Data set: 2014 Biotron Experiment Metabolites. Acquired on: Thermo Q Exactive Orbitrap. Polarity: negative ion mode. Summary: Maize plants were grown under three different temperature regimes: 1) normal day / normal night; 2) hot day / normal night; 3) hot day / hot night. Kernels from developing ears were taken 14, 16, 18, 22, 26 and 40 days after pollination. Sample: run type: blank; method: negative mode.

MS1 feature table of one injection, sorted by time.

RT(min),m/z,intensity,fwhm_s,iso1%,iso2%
5.40,536.897,1.8e4,2,-,-
5.40,304.903,1.9e4,3,-,-
5.41,111.009,2.0e4,7,-,-
5.42,302.895,2.7e4,80,-,-
5.42,114.003,1.6e4,7,-,-
5.43,112.972,3.3e4,4,-,-
5.43,75.008,7.4e4,10,-,-
5.45,132.868,1.6e5,45,-,-
5.45,96.960,1.9e5,6,-,-
5.45,148.943,3.3e4,275,-,-
5.46,252.903,1.6e4,3,-,-
5.46,172.970,1.9e4,22,-,-
5.46,328.906,1.7e4,9,-,-
5.47,113.018,2.0e4,7,-,-
5.47,141.019,1.6e4,7,-,-
5.49,134.993,2.9e4,5,-,-
5.49,138.907,1.6e4,12,-,-
5.50,340.876,1.9e4,2,-,-
5.52,146.961,1.7e5,20,-,-
5.52,89.010,2.9e4,22,-,-
5.52,91.026,2.9e4,29,-,-
5.52,113.017,2.2e4,25,-,-
5.53,302.898,2.2e4,10,-,-
5.54,134.993,2.5e4,4,-,-
5.54,322.872,1.7e4,5,-,-
5.54,324.908,1.6e4,2,-,-
5.55,112.972,3.7e4,6,-,-
5.56,111.009,2.3e4,8,-,-
5.56,358.922,2.5e4,8,-,-
5.56,333.914,1.7e4,7,-,-
5.56,136.932,1.6e4,3,-,-
5.57,328.907,1.8e4,2,-,-
5.58,96.960,1.8e5,2,-,-
5.59,234.369,1.7e4,3,-,-
5.60,112.972,3.0e4,2,-,-
5.62,112.982,5.0e4,13,-,-
5.62,160.940,1.6e4,5,-,-
5.64,111.009,2.1e4,2,-,-
5.65,75.008,7.9e4,11,-,-
5.68,146.961,1.6e5,8,-,-
5.68,78.959,3.7e4,60,-,-
5.68,219.893,2.1e4,8,-,-
5.70,88.966,2.6e4,14,-,-
5.71,464.869,1.9e4,12,-,-
5.71,91.013,3.9e4,15,-,-
5.71,313.946,1.9e4,8,-,-
5.72,146.961,1.5e5,2,-,-
5.72,302.899,2.0e4,5,-,-
5.72,238.877,1.8e4,2,-,-
5.73,260.916,1.6e4,11,-,-
5.74,96.960,1.7e5,5,-,-
5.76,146.961,1.6e5,5,-,-
5.76,145.942,1.5e4,16,-,-
5.77,112.972,2.9e4,4,-,-
5.78,92.007,1.9e5,9,-,-
5.78,90.993,5.9e4,5,-,-
5.80,96.960,1.7e5,5,-,-
5.80,112.982,4.9e4,5,-,-
5.80,134.993,2.4e4,3,-,-
5.80,242.899,1.8e4,3,-,-
5.80,260.916,1.8e4,5,-,-
5.82,75.008,7.8e4,11,-,-
5.83,112.954,2.2e4,13,-,-
5.84,302.897,2.6e4,19,-,-
5.84,146.961,1.5e5,3,-,-
5.86,100.004,1.4e5,18,-,-
5.86,143.035,1.6e4,7,-,-
5.89,92.007,1.9e5,7,-,-
5.89,91.027,2.4e4,5,-,-
5.89,89.010,1.6e4,6,-,-
5.90,400.856,1.5e4,5,-,-
5.91,96.960,1.7e5,2,-,-
5.91,146.961,1.5e5,8,-,-
5.91,90.981,2.7e4,5,-,-
5.92,112.972,2.8e4,3,-,-
5.92,92.007,1.8e5,4,-,-
5.92,234.369,1.6e4,2,-,-
5.93,112.982,4.5e4,3,-,-
5.93,332.915,1.8e4,2,-,-
5.93,464.869,1.6e4,37,-,-
5.94,91.013,4.8e4,8,-,-
5.95,96.960,1.8e5,2,-,-
5.95,75.008,8.5e4,3,-,-
5.99,141.019,1.6e4,12,-,-
6.00,90.994,3.6e4,2,-,-
6.00,112.972,3.1e4,2,-,-
6.01,75.008,8.2e4,2,-,-
6.01,136.932,1.5e4,5,-,-
6.01,92.007,1.9e5,5,-,-
6.02,132.868,1.5e5,6,-,-
6.02,112.982,5.1e4,6,-,-
6.02,168.905,1.8e4,19,-,-
6.03,104.954,1.3e5,186,-,-
6.04,90.980,2.7e4,9,-,-
6.04,112.953,2.4e4,16,-,-
6.04,398.795,1.6e4,10,-,-
6.05,75.008,8.8e4,7,-,-
6.05,252.903,1.6e4,14,-,-
6.05,217.035,1.6e4,4,-,-
6.05,100.004,1.6e5,9,-,-
